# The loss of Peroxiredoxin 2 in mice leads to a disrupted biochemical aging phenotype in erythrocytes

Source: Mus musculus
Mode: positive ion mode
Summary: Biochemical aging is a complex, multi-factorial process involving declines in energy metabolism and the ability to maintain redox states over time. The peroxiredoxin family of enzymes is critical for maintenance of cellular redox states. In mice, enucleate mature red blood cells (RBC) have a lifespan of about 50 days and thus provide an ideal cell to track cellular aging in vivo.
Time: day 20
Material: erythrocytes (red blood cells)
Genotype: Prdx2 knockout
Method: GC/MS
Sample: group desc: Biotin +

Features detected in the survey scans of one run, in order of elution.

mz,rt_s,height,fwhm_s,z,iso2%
265.2,604,2.2e5,2,1,22
281.2,604,1.3e5,4,1,-
191.2,605,8.0e4,3,-,-
257.2,607,2.2e5,1,-,-
258.3,607,1.0e5,1,-,-
146.2,607,7.0e4,2,-,-
206.3,607,9.1e4,5,-,-
200.2,607,8.8e4,1,1,-
175.3,607,8.5e4,1,-,-
281.4,607,6.9e4,2,-,-
174.1,608,2.8e5,1,-,-
216.2,608,6.8e4,1,-,-
157.2,610,1.2e5,1,-,-
256.3,610,9.7e4,1,-,-
142.2,610,8.9e4,1,-,-
281.2,612,9.5e4,5,-,-
76.9,612,6.7e4,4,-,-
95.6,613,6.9e4,2,-,-
207.9,613,6.9e4,3,-,-
96.1,615,6.6e4,5,-,-
72.2,615,8.4e4,1,-,-
77.1,616,8.1e4,3,-,-
281.1,618,1.0e5,3,-,-
209.1,618,1.1e5,3,-,-
221.2,618,1.1e5,1,-,-
208.2,620,1.6e5,4,-,-
146.2,620,8.7e4,1,-,-
217.5,620,8.1e4,2,-,-
133.2,620,7.7e4,3,-,-
148.2,620,7.2e4,4,-,-
285.3,620,1.6e5,1,-,-
72.3,620,1.3e5,2,-,-
74.6,620,1.2e5,2,-,-
217.1,620,1.2e5,2,-,-
191.2,620,8.2e4,2,-,-
129.2,620,8.2e4,1,-,-
75.1,620,2.5e5,2,-,-
117.2,620,9.9e4,1,-,-
132.2,620,7.8e4,1,-,-
146.7,621,1.2e5,1,-,-
209.2,621,9.0e4,2,-,-
206.6,622,1.0e5,2,-,-
74.2,624,6.5e4,2,-,-
405.0,625,1.1e5,2,1,-
328.1,625,7.3e4,2,-,-
253.1,625,6.7e4,2,-,-
193.1,625,6.4e4,1,-,-
146.4,625,6.8e4,2,-,-
327.1,625,1.5e5,1,-,-
156.0,625,9.9e4,2,-,-
209.1,625,6.7e4,1,-,-
75.2,625,1.3e5,1,-,-
405.3,625,8.6e4,2,-,-
148.3,626,7.6e4,3,-,-
71.9,627,6.5e4,2,-,-
149.1,627,1.3e5,1,-,-
205.6,627,9.4e4,2,-,-
96.2,628,9.3e4,3,-,-
206.3,628,8.0e4,2,-,-
191.0,629,8.6e4,2,-,-
148.1,630,7.8e4,4,-,-
518.2,631,1.0e5,1,1,-
428.3,631,9.6e4,1,-,-
145.7,631,8.1e4,1,-,-
189.3,631,6.9e4,2,-,-
188.2,631,2.1e5,2,-,-
74.0,631,1.5e5,2,-,-
174.2,631,1.2e5,1,-,-
72.1,631,1.2e5,2,-,-
75.1,632,1.5e5,5,-,-
149.1,632,9.8e4,1,-,-
206.3,633,1.2e5,2,-,-
74.5,634,1.0e5,3,-,-
280.9,634,8.2e4,1,-,-
209.1,634,8.7e4,2,-,-
146.5,635,1.4e5,1,-,-
66.2,635,7.9e4,2,-,-
57.1,636,3.0e5,1,1,-
65.2,636,1.2e5,1,-,-
71.1,636,1.2e5,2,-,-
119.2,636,1.1e5,1,-,-
77.0,636,9.9e4,1,-,-
56.1,636,9.9e4,2,-,-
148.1,636,8.8e4,1,-,-
134.1,636,6.5e4,1,-,-
105.2,637,3.0e5,1,-,-
55.1,637,1.9e5,1,-,-
104.2,637,1.9e5,1,-,-
78.2,637,1.4e5,1,-,-
79.1,637,1.4e5,1,-,-
117.1,637,1.1e5,1,-,-
89.3,637,1.0e5,2,-,-
69.2,637,9.9e4,2,-,-
85.0,637,9.6e4,1,-,-
71.3,637,8.2e4,2,-,-
89.9,637,7.7e4,1,-,-
72.7,638,1.7e5,2,-,-
132.5,638,7.6e4,2,-,-
72.2,638,7.9e4,3,-,-
209.2,639,1.2e5,3,1,-
193.1,640,6.9e4,1,-,-
96.2,642,7.1e4,2,-,-
191.1,643,1.1e5,1,-,-
281.2,643,1.2e5,2,-,-
254.2,643,7.0e4,1,-,-
154.2,643,1.6e5,2,-,-
209.1,643,9.9e4,2,-,-
100.2,644,1.3e5,2,-,-
316.2,644,1.0e5,1,-,-
114.3,644,8.4e4,2,-,-
315.6,644,7.0e4,2,-,-
206.2,644,6.7e4,1,-,-
126.2,644,6.5e4,1,-,-
200.2,644,2.8e5,1,1,-
72.2,644,2.6e5,2,-,-
228.2,644,1.7e5,1,-,-
155.1,644,1.6e5,2,-,-
59.1,644,1.6e5,2,-,-
231.2,644,1.4e5,1,-,-
146.2,644,1.3e5,2,-,-
218.1,644,1.3e5,1,-,-
76.9,644,1.2e5,4,-,-
69.1,644,1.2e5,2,-,-
115.1,644,1.2e5,2,-,-
229.4,644,1.1e5,2,-,-
329.2,644,9.2e4,2,1,-
133.1,644,8.3e4,2,-,-
172.2,644,8.2e4,1,-,-
131.2,644,8.1e4,1,-,-
160.1,644,7.9e4,1,-,-
88.1,644,7.7e4,1,-,-
132.2,644,7.4e4,2,-,-
434.4,644,7.4e4,1,-,-
71.2,644,7.4e4,2,-,-
153.4,644,7.1e4,1,-,-
140.3,644,7.0e4,1,-,-
142.2,644,6.8e4,2,-,-
117.1,644,6.5e4,1,-,-
113.9,644,6.4e4,1,-,-
86.1,644,2.2e5,1,-,-
155.3,644,1.1e5,2,-,-
127.2,644,1.1e5,1,-,-
102.1,644,7.5e4,1,-,-
112.0,644,7.2e4,1,-,-
141.2,644,6.5e4,1,-,-
208.9,646,6.5e4,2,-,-
355.3,646,1.4e5,2,-,-
429.2,646,8.6e4,1,1,-
221.2,647,2.1e5,1,1,23
74.1,647,1.3e5,2,-,-
206.4,647,8.4e4,2,-,-
149.2,647,6.9e4,2,-,-
267.1,647,6.6e4,2,-,-
146.4,647,6.7e4,3,-,-
243.3,647,1.2e5,1,-,-
129.0,647,6.5e4,1,-,-
55.2,648,9.1e4,1,-,-
129.3,648,8.7e4,1,-,-
75.5,649,7.5e4,2,-,-
69.1,649,6.8e4,1,-,-
148.1,650,7.4e4,1,-,-
280.9,650,8.7e4,3,-,-
206.7,650,2.5e5,2,-,-
133.2,651,7.8e4,4,-,-
191.1,652,6.8e4,2,-,-
77.1,652,8.2e4,5,-,-
74.4,653,1.2e5,1,-,-
96.2,653,6.8e4,1,-,-
69.0,653,6.6e4,1,-,-
209.1,654,1.0e5,3,-,-
72.4,654,8.9e4,8,-,-
206.1,655,7.0e4,6,-,-
281.1,656,1.1e5,7,-,-
96.2,656,6.7e4,2,-,-
191.1,657,8.7e4,2,-,-
149.1,658,1.5e5,1,-,-
96.2,658,7.1e4,1,-,-
280.8,660,6.9e4,2,-,-
93.0,660,6.6e4,1,-,-
193.1,660,6.5e4,3,-,-
72.7,661,1.4e5,2,-,-
148.2,661,7.2e4,3,-,-
209.1,662,9.3e4,3,-,-
206.5,662,1.3e5,2,-,-
77.0,664,1.1e5,1,-,-
148.1,665,6.8e4,3,-,-
72.8,665,2.5e5,1,-,-
221.1,666,1.2e5,1,1,-
191.1,666,8.6e4,5,-,-
206.3,666,8.2e4,3,-,-
133.1,666,7.6e4,2,-,-
209.0,667,6.9e4,2,-,-
148.4,667,7.2e4,2,-,-
147.9,668,6.4e4,3,-,-
96.1,669,9.2e4,1,-,-
206.2,673,8.4e4,2,-,-
72.0,675,8.9e4,1,-,-
209.2,676,9.3e4,4,-,-
281.1,676,1.1e5,1,-,-
206.0,676,7.4e4,2,-,-
208.2,676,1.4e5,2,-,-
299.0,677,6.4e4,2,-,-
191.1,677,7.3e4,4,-,-
74.4,677,7.1e4,2,-,-
221.3,677,6.6e4,2,-,-
282.0,678,7.0e4,2,-,-
299.3,678,7.4e4,1,-,-
86.0,679,9.0e4,2,-,-
148.2,679,6.9e4,2,-,-
86.2,679,9.2e4,2,-,-
144.9,681,2.4e5,2,-,-
269.4,681,1.5e5,1,-,-
128.3,681,1.2e5,1,-,-
86.2,681,9.5e4,2,-,-
98.1,681,8.3e4,1,-,-
82.9,681,6.6e4,2,-,-
285.2,681,6.5e4,1,-,-
131.2,682,2.8e5,1,-,-
69.1,682,2.0e5,2,-,-
130.2,682,1.8e5,1,-,-
133.1,682,1.5e5,2,-,-
71.8,682,1.3e5,2,-,-
185.3,682,1.2e5,1,-,-
312.5,682,1.0e5,1,-,-
115.1,682,9.8e4,1,-,-
83.2,682,9.1e4,2,-,-
56.1,682,8.6e4,1,-,-
81.2,682,8.3e4,1,-,-
201.3,682,8.2e4,1,-,-
89.1,682,8.0e4,2,-,-
95.1,682,7.6e4,1,-,-
56.7,682,7.2e4,2,-,-
61.1,682,7.1e4,1,1,-
67.1,682,6.9e4,2,-,-
58.2,682,6.9e4,2,-,-
187.2,682,6.7e4,1,-,-
97.2,682,6.7e4,2,-,-
243.3,682,6.5e4,1,1,-
57.2,682,2.2e5,1,-,-
71.2,682,8.1e4,2,-,-
93.1,682,6.8e4,2,-,-
99.0,682,6.6e4,1,-,-
209.1,683,8.8e4,3,-,-
267.1,683,8.6e4,1,1,-
206.0,683,8.0e4,2,-,-
191.2,684,1.1e5,3,-,-
72.3,685,9.0e4,3,-,-
299.0,685,9.0e4,1,-,-
206.5,687,1.7e5,1,-,-
281.1,687,2.5e5,1,1,-
355.1,687,2.2e5,1,1,23
148.1,687,9.7e4,2,-,-
222.1,687,7.3e4,2,-,-
96.0,687,7.1e4,2,-,-
299.3,687,6.9e4,2,-,-
341.1,687,6.5e4,2,-,-
221.2,688,2.4e5,1,-,-
69.0,688,7.9e4,1,-,-
193.3,691,6.6e4,2,-,-
96.1,691,8.4e4,2,-,-
206.4,692,8.6e4,1,-,-
265.4,692,6.6e4,1,1,-
217.2,693,3.1e5,1,1,14
305.2,693,2.4e5,1,1,-
191.1,693,2.1e5,1,-,-
318.2,693,1.7e5,1,-,-
204.1,693,9.7e4,1,-,-
74.1,693,8.3e4,2,-,-
208.3,696,8.3e4,1,-,-
132.4,697,1.8e5,2,-,-
104.1,697,3.1e5,1,-,-
90.2,697,2.9e5,1,-,-
71.1,697,2.7e5,1,-,-
78.0,697,2.0e5,1,-,-
69.1,697,1.6e5,1,-,-
77.1,697,1.6e5,1,-,-
65.1,697,1.5e5,1,-,-
72.4,697,1.4e5,5,-,-
79.0,697,1.3e5,1,-,-
89.6,697,1.3e5,1,-,-
56.1,697,1.1e5,2,-,-
134.3,697,1.1e5,1,-,-
148.1,697,1.1e5,3,-,-
85.2,697,1.0e5,1,-,-
96.2,697,8.7e4,2,-,-
54.2,697,7.8e4,2,-,-
106.0,697,7.6e4,1,-,-
119.0,698,1.6e5,1,-,-
117.0,698,1.3e5,2,-,-
84.3,698,9.5e4,1,-,-
70.2,698,9.3e4,2,-,-
191.0,698,9.1e4,4,-,-
118.2,698,8.4e4,2,-,-
209.2,700,1.0e5,2,-,-
93.1,700,8.2e4,2,-,-
146.3,700,9.0e4,2,-,-
76.3,700,7.0e4,1,-,-
206.3,702,7.7e4,6,-,-
95.9,702,7.9e4,3,-,-
133.1,702,6.7e4,4,-,-
280.9,703,8.2e4,2,-,-
147.4,703,1.2e5,3,-,-
281.2,703,1.6e5,2,-,-
208.9,703,8.1e4,3,-,-
74.1,703,8.1e4,3,-,-
299.2,704,1.1e5,3,-,-
206.3,706,9.3e4,3,-,-
209.2,707,1.1e5,3,-,-
77.1,707,9.4e4,4,-,-
146.7,710,1.6e5,2,-,-
327.3,710,1.4e5,1,-,-
96.2,710,9.9e4,2,-,-
206.5,710,1.8e5,1,-,-
133.2,710,7.1e4,5,-,-
148.2,711,8.3e4,2,-,-
117.1,711,7.8e4,1,-,-
146.2,712,6.5e4,2,-,-
206.2,713,1.1e5,1,-,-
221.2,713,6.4e4,2,-,-
76.9,714,9.2e4,1,-,-
93.1,714,6.6e4,3,-,-
266.8,715,7.0e4,2,-,-
130.9,715,6.7e4,2,-,-
77.2,715,7.1e4,4,-,-
387.2,716,9.0e4,1,-,-
211.2,716,1.9e5,1,1,9
297.2,716,1.8e5,1,-,-
298.2,716,1.3e5,1,-,-
315.2,716,9.8e4,1,-,-
285.1,716,9.5e4,2,-,-
341.2,716,7.6e4,2,1,-
299.3,716,1.9e5,2,-,-
191.2,716,1.1e5,4,-,-
57.1,717,2.3e5,1,-,-
55.2,717,1.5e5,1,-,-
257.2,717,1.4e5,2,-,-
71.1,717,1.2e5,1,-,-
60.1,717,8.5e4,2,-,-
129.1,717,8.0e4,2,-,-
117.1,717,6.7e4,2,-,-
69.2,718,1.2e5,1,-,-
85.1,718,6.5e4,1,-,-
75.3,718,1.4e5,2,-,-
74.2,718,1.2e5,2,-,-
193.3,719,7.0e4,1,-,-
282.1,720,9.3e4,1,-,-
66.7,720,7.0e4,1,-,-
69.1,720,6.5e4,2,-,-
146.1,720,6.5e4,1,-,-
281.1,721,2.7e5,2,-,-
221.2,721,1.6e5,1,-,-
341.1,721,1.4e5,1,-,-
355.2,721,1.2e5,1,1,-
430.2,721,9.1e4,1,1,-
205.3,721,6.6e4,2,-,-
428.8,721,6.5e4,1,-,-
299.1,721,2.7e5,1,1,6
211.0,721,1.2e5,2,-,-
74.1,721,9.4e4,2,-,-
222.1,721,9.2e4,2,-,-
315.1,721,8.9e4,1,-,-
204.3,721,6.7e4,1,-,-
227.1,721,1.5e5,1,-,-
342.2,721,1.4e5,1,-,-
133.1,721,9.1e4,1,1,-
190.3,721,7.4e4,2,-,-
255.2,721,6.6e4,2,-,-
210.3,721,6.6e4,2,-,-
191.1,721,1.3e5,2,-,-
243.3,721,8.0e4,2,-,-
75.7,722,7.2e4,2,-,-
67.1,723,1.9e5,2,-,-
93.1,723,1.2e5,2,-,-
337.4,723,1.2e5,1,1,-
54.2,723,1.1e5,1,-,-
96.0,723,8.6e4,2,-,-
95.0,723,8.4e4,3,-,-
120.8,723,8.2e4,2,-,-
150.3,723,7.7e4,1,-,-
81.1,723,1.9e5,2,-,-
68.1,723,1.1e5,3,-,-
95.3,723,1.0e5,3,-,-
77.0,723,1.0e5,2,-,-
79.0,723,9.4e4,1,-,-
264.4,724,7.6e4,1,-,-
56.1,724,6.6e4,2,-,-
129.1,724,3.1e5,1,1,17
55.1,724,2.6e5,1,-,-
339.3,724,2.4e5,1,1,-
145.1,724,1.9e5,1,-,-
69.1,724,1.7e5,1,-,-
74.0,724,1.4e5,2,-,-
83.2,724,1.2e5,1,-,-
97.2,724,9.3e4,1,-,-
82.4,724,8.9e4,1,-,-
116.1,724,8.2e4,3,-,-
137.2,724,7.8e4,1,-,-
118.1,724,7.7e4,1,-,-
128.4,724,7.4e4,1,-,-
84.2,724,7.3e4,2,-,-
